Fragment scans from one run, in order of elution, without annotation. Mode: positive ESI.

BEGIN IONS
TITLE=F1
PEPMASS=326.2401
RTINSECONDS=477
103.0532 295
104.0513 227
105.0675 268
114.0902 343
129.1005 261
134.9777 412
181.1009 467
185.1639 999
213.1597 350
245.0777 378
246.0771 350
249.0886 903
265.0544 505
283.0616 227
END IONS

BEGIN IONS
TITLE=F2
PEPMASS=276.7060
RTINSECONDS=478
105.0330 73
114.0896 93
142.0402 63
150.1302 334
166.0785 67
181.1006 110
185.1668 128
192.0933 392
196.1316 64
203.0841 108
205.0992 185
213.1589 142
220.0889 999
235.1108 146
END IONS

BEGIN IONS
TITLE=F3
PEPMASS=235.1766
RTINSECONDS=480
95.0841 335
97.0129 211
97.0747 999
105.0685 372
127.0227 204
130.0862 408
142.9910 219
146.0964 204
151.0072 335
155.0658 226
158.9645 204
160.0081 401
169.0132 204
186.1102 241
END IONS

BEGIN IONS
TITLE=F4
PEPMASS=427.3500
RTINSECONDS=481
123.1163 57
129.1008 66
147.1113 96
313.7471 84
395.3254 82
396.3362 195
396.8378 133
409.8366 85
417.3416 187
417.8404 54
418.3483 999
418.8497 486
419.3519 182
427.3549 64
END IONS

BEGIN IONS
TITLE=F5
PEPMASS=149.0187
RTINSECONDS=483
102.9276 78
103.0530 999
104.0566 78
111.0388 61
112.9536 78
117.0474 64
118.0644 237
121.0292 633
122.0289 85
122.0437 81
123.0904 68
131.0492 112
132.0780 139
135.9304 75
END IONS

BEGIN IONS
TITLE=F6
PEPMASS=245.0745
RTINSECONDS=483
95.0822 214
98.0579 224
103.0526 575
104.0514 288
105.0426 161
120.0812 999
121.0074 161
121.0850 180
134.9781 171
151.0437 244
154.0716 517
168.9201 273
184.2058 521
192.0879 175
END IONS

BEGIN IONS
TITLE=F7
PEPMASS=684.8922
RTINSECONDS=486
100.1109 727
102.0663 92
124.0800 95
133.0854 160
196.1333 149
199.1806 72
210.1488 91
213.1597 107
227.1754 171
340.2596 999
341.2630 149
453.3437 377
454.3466 71
566.4266 77
END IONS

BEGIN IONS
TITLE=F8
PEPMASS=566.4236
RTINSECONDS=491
100.1106 127
102.0665 729
124.0801 572
133.0856 999
144.0764 129
146.0932 287
155.0983 145
166.0894 114
168.1073 105
177.1119 314
196.1324 170
210.1490 93
340.2597 165
566.4258 86
END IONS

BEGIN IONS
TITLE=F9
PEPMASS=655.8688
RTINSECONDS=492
102.0662 343
124.0799 374
129.1011 247
133.0855 669
146.0934 269
155.0988 214
177.1122 366
211.1077 230
221.1389 160
300.1918 461
328.1870 999
329.1875 218
441.2705 548
570.3300 166
END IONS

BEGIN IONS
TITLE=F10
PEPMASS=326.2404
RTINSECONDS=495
100.0741 305
105.0498 209
114.0912 786
134.9795 209
140.1055 230
152.9463 886
154.1220 230
159.0896 213
170.9176 192
170.9565 205
185.1661 999
186.1674 255
213.1584 343
245.0790 293
END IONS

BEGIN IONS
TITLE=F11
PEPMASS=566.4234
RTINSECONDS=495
102.0663 780
117.0920 102
124.0798 687
133.0851 999
144.0761 214
146.0932 246
155.0997 133
166.0899 140
168.1076 89
177.1125 341
210.1484 302
213.1589 103
326.2434 370
566.4270 141
END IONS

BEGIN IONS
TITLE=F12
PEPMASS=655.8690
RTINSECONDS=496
102.0663 471
117.0902 159
124.0798 485
133.0853 999
144.0762 221
146.0934 279
155.0984 210
166.0904 157
168.1070 146
177.1122 515
188.1034 143
199.1257 113
221.1384 191
328.1875 115
END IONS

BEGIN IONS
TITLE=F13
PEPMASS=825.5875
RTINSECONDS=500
133.0854 77
177.1116 43
185.1647 55
196.1331 200
213.1596 137
326.2438 999
327.2463 179
439.3278 479
440.3304 154
484.3737 45
552.4101 202
553.4149 90
665.4932 73
END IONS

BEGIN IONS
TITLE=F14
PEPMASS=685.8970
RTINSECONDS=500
102.0662 72
124.0798 79
133.0853 160
146.0932 55
177.1120 92
213.1599 68
326.2437 999
327.2470 162
340.2597 91
439.3278 319
440.3306 85
453.3432 144
566.4279 152
567.4312 52
END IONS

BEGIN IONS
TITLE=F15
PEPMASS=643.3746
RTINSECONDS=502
99.0794 77
102.0662 648
117.0901 113
124.0797 668
131.0695 75
133.0852 999
144.0762 202
146.0933 326
155.0983 167
166.0905 144
168.1067 89
177.1122 369
188.1033 115
221.1386 103
END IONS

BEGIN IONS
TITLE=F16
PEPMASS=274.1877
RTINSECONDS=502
130.0644 729
147.0261 50
166.0640 53
173.0286 76
174.0375 273
175.0395 40
213.0482 57
214.0557 342
227.0640 999
228.0664 151
END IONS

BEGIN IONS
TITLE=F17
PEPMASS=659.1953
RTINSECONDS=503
102.0664 630
117.0901 139
124.0800 569
131.0698 77
133.0853 999
144.0762 243
146.0933 313
155.0985 161
166.0898 188
168.1067 142
177.1122 428
188.1030 104
210.1157 71
221.1390 103
END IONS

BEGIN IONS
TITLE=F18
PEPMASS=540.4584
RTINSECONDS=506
102.0664 866
117.0903 127
124.0799 605
133.0853 999
144.0764 217
146.0935 326
155.0987 277
157.1225 97
166.0898 166
168.1068 107
177.1123 398
188.1031 90
199.1240 102
540.4614 439
END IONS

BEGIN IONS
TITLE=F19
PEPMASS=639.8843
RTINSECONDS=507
99.0788 102
102.0663 459
117.0902 181
124.0799 631
133.0852 999
144.0762 173
146.0933 400
155.0980 218
166.0899 203
168.1066 171
177.1123 572
188.1030 141
199.1246 108
221.1389 219
END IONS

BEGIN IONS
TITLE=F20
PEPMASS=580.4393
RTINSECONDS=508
100.1111 109
102.0663 621
117.0898 104
124.0800 561
133.0853 999
144.0772 116
146.0939 230
155.0979 124
166.0898 143
168.1070 92
177.1124 343
210.1487 166
221.1376 78
340.2599 151
END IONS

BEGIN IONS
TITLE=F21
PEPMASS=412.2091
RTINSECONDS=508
100.1108 298
114.0896 362
118.0676 719
142.0846 370
185.1644 346
196.1329 274
235.1800 278
236.1539 338
270.2178 290
326.2441 439
348.2142 266
358.2190 334
409.2924 999
410.2965 328
END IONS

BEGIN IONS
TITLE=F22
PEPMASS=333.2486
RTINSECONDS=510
114.0899 90
142.0862 87
150.1286 78
185.1644 49
196.1317 55
213.1599 60
220.1672 245
239.0272 144
276.7086 123
277.2112 49
317.0745 999
318.0773 209
326.2434 218
327.2469 50
END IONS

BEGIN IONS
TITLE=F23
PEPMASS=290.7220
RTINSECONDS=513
97.0989 45
99.0803 132
100.1105 999
105.0694 450
111.0809 48
122.0944 110
134.9757 59
157.1370 85
168.1009 72
191.1177 266
206.0831 51
213.1019 46
213.1562 61
288.0127 49
END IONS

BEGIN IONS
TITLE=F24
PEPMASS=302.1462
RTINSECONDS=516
172.0223 135
200.0175 44
226.0199 143
227.0270 95
253.0433 976
254.0499 838
255.0537 130
283.0900 999
284.0930 191
285.0857 73
END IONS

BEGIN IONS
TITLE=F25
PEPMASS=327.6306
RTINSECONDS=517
103.0528 45
121.1000 42
121.9907 57
130.0642 999
131.0665 127
152.9458 103
210.0225 60
231.0445 58
232.0656 128
244.0993 40
END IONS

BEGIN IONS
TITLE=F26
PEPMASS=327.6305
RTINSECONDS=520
103.0529 145
105.0346 214
115.0538 999
117.0688 334
131.0326 130
143.0488 605
193.1010 554
203.0862 367
205.1010 241
213.0485 309
221.0989 248
249.0911 136
261.0589 155
277.0527 122
END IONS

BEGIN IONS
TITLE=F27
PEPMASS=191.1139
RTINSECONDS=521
115.0533 999
116.0569 115
178.0781 139
END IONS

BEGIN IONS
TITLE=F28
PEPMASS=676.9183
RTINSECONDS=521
102.0662 648
129.1017 628
133.0853 999
143.0486 594
177.1120 415
189.0541 454
201.1235 701
205.1007 559
221.0958 471
239.1390 509
309.0703 562
328.2232 444
343.1980 780
356.2182 849
END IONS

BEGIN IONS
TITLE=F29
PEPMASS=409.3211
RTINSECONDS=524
95.0843 66
109.1001 47
123.1162 158
169.1222 46
177.1023 112
205.0970 247
382.8005 54
391.3137 55
391.8062 146
392.3073 83
400.3191 999
400.8203 541
401.3214 160
409.3242 599
END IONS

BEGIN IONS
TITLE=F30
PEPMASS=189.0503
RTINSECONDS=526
100.9400 69
107.0845 62
115.0536 999
116.0590 147
120.0837 57
131.0329 59
134.9773 64
139.0301 133
140.0369 64
143.0481 69
145.9429 93
163.0887 66
178.0770 104
179.0806 69
END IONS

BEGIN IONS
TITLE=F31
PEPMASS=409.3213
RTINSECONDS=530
95.0843 124
109.0996 133
177.1026 201
183.1125 67
205.0966 218
225.1232 76
382.7983 164
383.3031 80
391.8055 165
392.3063 108
400.3187 999
400.8192 480
401.3235 91
409.3242 821
END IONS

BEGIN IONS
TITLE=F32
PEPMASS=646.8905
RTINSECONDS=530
99.0792 100
102.0664 564
117.0899 185
124.0800 667
133.0851 999
144.0759 160
146.0929 401
155.0984 238
166.0898 173
168.1068 178
177.1123 602
190.1200 115
199.1254 154
221.1384 227
END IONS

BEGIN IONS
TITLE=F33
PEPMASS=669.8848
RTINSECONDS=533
129.1016 242
133.0852 152
200.1286 213
239.1390 259
257.1495 113
328.2231 370
356.2181 999
357.2217 179
370.2337 132
469.3021 667
470.3055 152
570.3297 250
570.8304 136
669.8900 109
END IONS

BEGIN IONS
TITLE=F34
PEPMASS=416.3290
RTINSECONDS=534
95.0841 107
109.1001 77
119.0845 174
123.1163 109
191.1180 185
219.1133 208
389.8088 111
398.3223 54
398.8154 159
399.3162 102
407.3271 999
407.8287 544
408.3292 166
416.3322 742
END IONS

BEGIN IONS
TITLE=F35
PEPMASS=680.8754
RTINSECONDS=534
102.0662 501
117.0905 252
124.0793 477
133.0855 999
146.0935 312
166.0902 200
168.1072 232
177.1118 464
253.1545 217
356.2184 355
370.2338 343
469.3008 237
581.3207 195
680.8785 492
END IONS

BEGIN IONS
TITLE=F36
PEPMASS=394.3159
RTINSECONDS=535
95.0846 219
104.0523 190
109.0995 124
150.0581 420
165.1023 283
195.0624 127
210.1242 129
223.0950 139
309.1305 212
376.8015 142
385.3151 307
385.8125 175
386.3116 123
394.3199 999
END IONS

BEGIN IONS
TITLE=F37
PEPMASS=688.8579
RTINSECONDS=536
99.0793 116
102.0663 449
117.0901 407
124.0797 535
133.0854 999
144.0756 202
146.0929 330
155.0990 175
166.0900 162
168.1076 209
177.1127 478
199.1268 111
221.1387 240
688.8633 351
END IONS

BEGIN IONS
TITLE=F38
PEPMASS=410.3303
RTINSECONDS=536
100.1109 960
119.0846 218
183.1125 207
225.1236 400
234.1836 645
235.1807 410
290.7254 999
291.2276 357
340.2592 490
347.2682 482
354.2749 228
400.3196 580
400.8217 280
410.3315 385
END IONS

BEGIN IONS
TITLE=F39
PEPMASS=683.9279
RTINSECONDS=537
102.0663 377
115.0742 108
117.0901 335
124.0799 404
133.0852 999
144.0763 200
146.0931 238
155.0994 185
166.0893 180
168.1067 132
177.1125 556
188.1032 149
199.1254 131
221.1386 177
END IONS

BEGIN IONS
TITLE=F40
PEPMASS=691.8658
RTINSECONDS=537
99.0801 176
102.0661 508
117.0900 469
124.0799 532
133.0853 999
144.0761 290
146.0932 322
155.0986 201
157.1220 140
166.0898 191
168.1079 212
177.1129 500
199.1263 136
221.1386 260
END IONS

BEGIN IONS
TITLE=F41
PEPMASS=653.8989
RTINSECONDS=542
99.0793 138
102.0664 467
117.0900 206
124.0799 493
133.0852 999
144.0761 221
146.0931 319
155.0982 227
166.0898 172
168.1068 164
177.1122 538
188.1030 154
199.1251 127
221.1386 177
END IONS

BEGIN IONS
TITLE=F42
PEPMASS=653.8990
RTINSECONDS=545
102.0664 381
124.0797 448
129.1014 314
133.0854 740
146.0931 278
155.0986 185
177.1122 463
200.1280 260
239.1391 283
328.2232 423
356.2179 999
357.2209 185
455.2868 538
554.3436 266
END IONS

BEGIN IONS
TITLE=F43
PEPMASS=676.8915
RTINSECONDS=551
102.0664 132
117.0901 160
124.0794 162
133.0854 311
177.1123 230
200.1281 132
253.1548 727
271.1653 416
329.1819 135
342.2389 346
370.2340 999
371.2373 204
483.3170 507
577.3367 130
END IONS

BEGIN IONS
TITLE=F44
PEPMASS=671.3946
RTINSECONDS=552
102.0662 403
124.0795 286
133.0851 480
143.1173 282
177.1117 262
182.1175 351
187.1071 333
225.1237 301
253.1546 999
271.1648 426
329.1826 258
342.2013 255
342.2388 233
370.2334 571
END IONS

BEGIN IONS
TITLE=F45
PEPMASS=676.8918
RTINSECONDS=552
133.0853 148
143.1172 118
182.1175 126
200.1279 108
253.1548 764
254.1579 108
271.1652 450
342.2386 294
370.2337 999
371.2370 211
483.3175 521
484.3200 115
577.3365 171
577.8384 108
END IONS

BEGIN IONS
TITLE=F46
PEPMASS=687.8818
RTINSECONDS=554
102.0665 481
117.0900 190
124.0798 567
133.0853 999
144.0762 185
146.0930 322
155.0987 204
177.1122 506
221.1384 234
253.1546 372
271.1652 239
370.2335 500
483.3174 208
687.8845 383
END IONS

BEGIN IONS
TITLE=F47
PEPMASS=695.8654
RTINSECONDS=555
99.0795 161
102.0666 404
117.0899 250
124.0799 466
133.0852 999
144.0763 172
146.0933 265
155.0987 186
157.1217 186
166.0899 176
168.1073 161
177.1123 535
221.1379 193
695.8698 526
END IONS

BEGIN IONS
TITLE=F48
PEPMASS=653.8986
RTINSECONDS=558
102.0661 545
117.0902 312
124.0799 612
133.0853 999
144.0763 237
146.0930 370
155.0981 231
166.0902 256
168.1066 221
177.1122 667
221.1383 209
243.1348 209
342.2020 526
455.2867 230
END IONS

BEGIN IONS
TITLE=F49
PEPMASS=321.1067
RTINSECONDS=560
95.0841 271
97.0607 160
103.0534 999
105.0695 219
118.0854 219
121.0294 251
152.9457 195
166.0787 157
167.0841 191
181.1000 275
240.0370 160
318.2186 185
319.2282 178
321.1107 226
END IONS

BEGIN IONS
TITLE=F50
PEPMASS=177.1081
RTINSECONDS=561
95.0585 189
101.0017 999
102.0900 162
103.0519 567
105.0455 189
115.0520 459
116.0043 182
117.0686 391
121.0752 189
127.0638 175
128.0605 641
135.0910 243
146.0548 175
159.0681 263
END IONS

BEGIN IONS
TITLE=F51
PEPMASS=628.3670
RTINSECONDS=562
102.0665 645
117.0899 267
124.0798 741
133.0857 999
144.0762 170
146.0930 404
155.0991 177
166.0904 141
168.1072 237
177.1124 632
188.1036 111
199.1249 171
210.1171 94
221.1385 148
END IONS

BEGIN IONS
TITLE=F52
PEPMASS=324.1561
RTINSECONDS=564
103.0532 999
104.0553 127
105.0323 79
116.0696 151
131.0482 669
165.0703 212
166.0777 521
167.0829 73
179.0861 98
181.1012 982
182.1050 148
204.1031 66
208.1127 79
209.0956 157
END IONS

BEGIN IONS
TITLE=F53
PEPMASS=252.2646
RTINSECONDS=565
95.0844 247
100.1117 195
115.0533 696
116.0265 374
125.0319 513
134.0399 318
191.0849 363
192.0922 262
201.0710 296
202.0778 999
203.0847 629
203.1084 217
231.0813 453
252.2637 206
END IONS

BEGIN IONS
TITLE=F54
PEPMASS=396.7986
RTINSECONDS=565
95.0848 73
105.0328 81
115.0533 120
129.0649 122
130.0491 999
131.0506 83
143.0485 69
147.0755 229
187.0381 166
191.0851 174
203.0870 104
219.0810 305
231.0792 175
265.0853 232
END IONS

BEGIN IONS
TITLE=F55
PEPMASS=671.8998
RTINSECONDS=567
187.0388 133
200.1280 109
203.0855 124
219.0802 172
231.0804 233
259.1112 102
265.0857 828
293.0807 746
328.2228 131
339.1227 999
356.2176 294
469.3018 150
572.3411 117
671.9008 279
END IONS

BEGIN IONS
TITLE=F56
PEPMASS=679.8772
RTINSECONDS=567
115.0532 103
187.0390 321
203.0854 293
219.0804 538
231.0805 329
239.1389 104
247.0754 132
265.0858 999
266.0894 200
293.0809 566
294.0843 119
339.1224 397
340.1259 102
356.2177 167
END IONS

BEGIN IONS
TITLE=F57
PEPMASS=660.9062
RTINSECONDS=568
129.1014 257
133.0852 122
172.1331 117
200.1281 194
239.1386 238
257.1497 124
328.2230 376
356.2178 999
357.2209 183
469.3019 604
470.3049 146
561.3502 240
561.8515 155
660.9099 112
END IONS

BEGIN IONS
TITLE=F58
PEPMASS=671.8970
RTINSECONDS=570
99.0792 203
102.0664 425
117.0902 276
124.0798 449
133.0852 999
146.0933 337
155.0987 228
177.1124 550
221.1382 213
339.1235 190
356.2182 380
469.3030 199
572.3415 185
671.9012 478
END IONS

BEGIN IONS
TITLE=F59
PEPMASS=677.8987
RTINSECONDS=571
99.0794 218
102.0664 486
117.0901 269
124.0795 546
133.0853 999
146.0928 338
155.0983 287
177.1124 639
200.1277 235
221.1382 227
239.1402 217
328.2228 350
356.2180 768
469.3017 458
END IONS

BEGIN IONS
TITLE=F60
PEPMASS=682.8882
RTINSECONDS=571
102.0663 379
117.0903 248
124.0795 343
133.0852 906
146.0932 256
177.1124 444
253.1549 344
267.1705 225
370.2347 283
384.2485 448
679.8843 999
680.3860 763
680.8868 356
682.8913 852
END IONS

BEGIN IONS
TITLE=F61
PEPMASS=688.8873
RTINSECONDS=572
102.0661 414
117.0898 376
124.0797 575
133.0852 999
144.0751 154
146.0935 438
155.0982 235
166.0902 261
168.1072 169
177.1119 712
221.1393 248
253.1546 299
267.1696 160
384.2483 276
END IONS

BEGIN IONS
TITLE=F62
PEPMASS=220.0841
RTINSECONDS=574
165.0701 94
189.0699 142
190.0771 125
191.0854 999
192.0918 362
193.0959 51
END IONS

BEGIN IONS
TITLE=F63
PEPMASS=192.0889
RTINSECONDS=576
115.0533 96
152.0619 63
165.0703 476
166.0737 43
189.0700 977
190.0767 561
192.0918 999
END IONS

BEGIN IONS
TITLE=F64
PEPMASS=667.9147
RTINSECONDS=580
102.0665 481
117.0904 284
124.0797 625
133.0852 999
144.0759 151
146.0931 361
155.0991 289
166.0898 119
168.1071 161
177.1125 498
221.1384 204
253.1544 167
271.1653 128
370.2338 324
END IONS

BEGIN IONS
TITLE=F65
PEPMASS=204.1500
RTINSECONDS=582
114.0445 132
115.0532 212
127.0524 352
128.0608 292
142.0397 204
155.0605 421
165.0697 124
177.0681 81
178.0789 163
189.0696 400
190.0779 506
191.0862 208
192.0923 184
202.0777 999
END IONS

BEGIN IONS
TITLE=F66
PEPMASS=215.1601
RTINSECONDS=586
98.0585 93
99.0612 74
115.0537 122
142.0408 118
146.0950 66
153.0721 49
158.9602 44
165.0672 57
189.0704 142
190.0793 223
190.1198 47
191.0856 999
192.0934 383
202.0790 50
END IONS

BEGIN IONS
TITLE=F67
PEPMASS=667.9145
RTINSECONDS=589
102.0663 497
117.0904 292
124.0799 588
129.1013 238
133.0853 999
146.0932 361
155.0990 217
177.1122 590
221.1391 185
253.1550 228
342.2383 308
370.2335 784
483.3165 479
561.3506 235
END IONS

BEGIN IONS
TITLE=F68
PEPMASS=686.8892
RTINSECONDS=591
102.0664 546
117.0903 250
124.0798 623
133.0853 999
144.0759 145
146.0933 337
155.0989 256
166.0903 156
168.1068 155
177.1122 573
188.1025 156
190.1194 130
221.1390 210
686.8917 335
END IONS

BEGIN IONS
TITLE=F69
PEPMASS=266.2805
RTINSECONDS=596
95.0845 171
103.0524 167
115.0519 284
173.1098 150
189.0733 263
191.0865 865
192.0947 999
202.0762 255
203.0854 472
204.0905 205
219.0788 209
220.0870 719
231.0827 155
266.2843 301
END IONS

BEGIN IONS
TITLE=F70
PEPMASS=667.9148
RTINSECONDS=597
99.0793 143
102.0663 432
117.0904 319
124.0798 566
133.0851 999
144.0764 166
146.0934 369
155.0984 244
168.1073 173
177.1121 522
221.1384 187
267.1703 177
384.2497 250
483.3176 198
END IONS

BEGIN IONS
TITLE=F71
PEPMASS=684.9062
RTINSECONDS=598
102.0663 333
117.0902 193
124.0799 390
133.0852 677
146.0930 253
177.1122 375
200.1284 141
253.1546 752
271.1655 442
342.2385 270
370.2335 999
371.2361 219
483.3170 542
585.3494 191
END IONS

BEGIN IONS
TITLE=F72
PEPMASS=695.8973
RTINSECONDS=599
102.0663 415
117.0901 319
124.0799 511
133.0854 999
144.0763 151
146.0931 329
155.0983 206
166.0902 153
168.1070 178
177.1123 562
221.1386 206
253.1545 160
370.2329 211
695.8983 203
END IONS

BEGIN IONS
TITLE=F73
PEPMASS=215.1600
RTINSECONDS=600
114.0903 56
115.0525 108
134.9543 75
146.0586 55
147.0076 65
165.0684 121
165.0847 62
174.0940 73
185.0707 69
189.0700 158
190.0799 111
191.0852 999
191.1161 62
192.0937 277
END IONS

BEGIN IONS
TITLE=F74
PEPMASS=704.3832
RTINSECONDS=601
99.0793 141
102.0663 491
115.0747 116
117.0905 242
124.0798 541
133.0853 999
144.0762 210
146.0933 288
155.0988 161
166.0898 174
168.1071 119
177.1120 412
221.1388 139
704.3864 388
END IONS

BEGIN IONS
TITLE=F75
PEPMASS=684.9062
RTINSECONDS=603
102.0664 417
117.0903 274
124.0801 418
133.0853 928
144.0764 179
146.0932 298
155.0986 228
177.1120 510
253.1551 670
271.1653 453
342.2380 307
370.2333 999
371.2368 196
483.3173 536
END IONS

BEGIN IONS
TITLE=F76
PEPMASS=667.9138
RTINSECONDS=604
102.0663 162
124.0798 178
133.0853 324
143.1175 124
177.1120 175
253.1545 731
254.1569 132
271.1653 452
342.2390 307
370.2335 999
371.2366 178
483.3169 524
484.3201 123
568.3580 208
END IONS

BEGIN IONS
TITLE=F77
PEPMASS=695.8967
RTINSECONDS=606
102.0666 390
117.0903 279
124.0802 526
133.0852 999
144.0762 203
146.0930 363
155.0983 181
166.0903 110
168.1065 135
177.1123 507
188.1038 124
199.1251 153
210.1164 101
221.1382 193
END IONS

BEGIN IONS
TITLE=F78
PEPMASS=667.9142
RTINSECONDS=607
102.0664 548
117.0902 328
124.0798 613
133.0852 999
146.0928 368
155.0987 235
177.1123 550
221.1387 196
253.1546 646
271.1656 372
342.2384 279
370.2337 858
371.2365 211
483.3170 431
END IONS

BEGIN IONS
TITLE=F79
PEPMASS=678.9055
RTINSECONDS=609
99.0790 82
102.0663 693
117.0904 215
124.0798 612
133.0853 999
144.0762 186
146.0933 307
155.0988 129
166.0903 123
168.1067 148
177.1120 370
221.1380 115
253.1546 82
630.3592 156
END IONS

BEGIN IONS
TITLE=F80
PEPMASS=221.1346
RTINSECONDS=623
95.0868 81
104.0577 110
107.0491 100
134.9565 119
142.0396 89
162.9478 85
165.0680 165
175.1119 83
189.0699 151
190.0738 223
191.0855 999
192.0905 384
203.0874 176
204.1001 85
END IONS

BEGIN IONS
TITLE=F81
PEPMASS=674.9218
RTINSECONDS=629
102.0662 631
117.0901 240
124.0797 597
133.0852 999
144.0765 147
146.0935 349
155.0985 240
166.0901 135
168.1071 177
177.1123 531
188.1031 94
199.1255 117
221.1389 200
384.2502 105
END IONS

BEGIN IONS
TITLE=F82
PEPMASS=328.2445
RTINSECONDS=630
95.0840 671
98.0597 999
117.0666 561
121.0670 616
124.0735 493
136.0991 520
149.1048 725
153.1031 520
176.0934 630
179.0027 534
219.0402 712
275.1023 657
310.2346 848
312.2401 534
END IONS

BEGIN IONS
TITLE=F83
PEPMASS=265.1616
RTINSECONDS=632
95.0835 469
105.0323 241
108.0879 234
109.1002 462
116.9669 234
116.9807 227
122.9126 248
152.0733 234
155.0127 220
157.9968 220
191.0831 606
192.0934 999
205.0990 351
220.0895 462
END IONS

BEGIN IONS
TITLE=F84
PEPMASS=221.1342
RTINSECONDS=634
109.0330 99
121.0640 109
133.0692 109
153.0260 122
155.0610 109
158.0443 118
165.0695 173
166.9544 99
189.0664 199
190.0778 141
191.0855 999
191.1067 93
192.0925 420
204.1116 109
END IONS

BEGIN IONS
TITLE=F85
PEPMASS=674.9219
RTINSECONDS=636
102.0663 474
117.0902 233
124.0799 531
133.0852 999
144.0762 124
146.0934 339
155.0987 220
166.0905 135
168.1068 178
177.1121 522
188.1032 107
199.1254 133
221.1382 199
370.2338 144
END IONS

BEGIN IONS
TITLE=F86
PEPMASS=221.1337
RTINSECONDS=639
114.9493 139
119.0484 180
128.0837 104
129.0656 110
137.9663 107
146.0589 113
165.0693 255
185.0600 104
189.0715 126
190.0783 151
191.0860 999
192.0909 328
193.0961 117
202.0751 123
END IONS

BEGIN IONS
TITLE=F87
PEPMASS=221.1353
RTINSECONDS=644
120.0822 154
134.9581 142
142.0385 136
146.0582 215
149.0230 177
162.9506 93
165.0688 206
189.0715 346
190.0703 131
191.0850 999
192.0919 566
193.0961 229
202.0809 96
204.0950 160
END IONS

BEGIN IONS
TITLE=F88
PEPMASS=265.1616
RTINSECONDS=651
97.0381 246
97.9654 198
107.0870 205
109.0987 205
110.0762 280
125.0977 192
127.9753 198
140.0003 205
181.0330 246
182.0150 240
191.0875 192
192.0927 999
203.0881 267
220.0880 390
END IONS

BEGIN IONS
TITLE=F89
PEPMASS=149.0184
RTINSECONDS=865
97.0741 110
103.0524 116
105.0448 116
107.0773 200
116.9740 135
121.0367 999
121.0885 174
123.9627 142
126.9666 213
131.0668 161
131.9613 122
132.0732 122
135.0785 258
147.1101 168
END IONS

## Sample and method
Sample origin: Photorhabdus or Xenorhabdus
Acquired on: impact
Preparation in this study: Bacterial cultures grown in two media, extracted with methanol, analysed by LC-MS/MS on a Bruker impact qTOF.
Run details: material: bacterial culture extract; extract: methanol; method: Bruker impact qTOF LC-MS/MS
Project: PhotoXeno Thai screen
Accession: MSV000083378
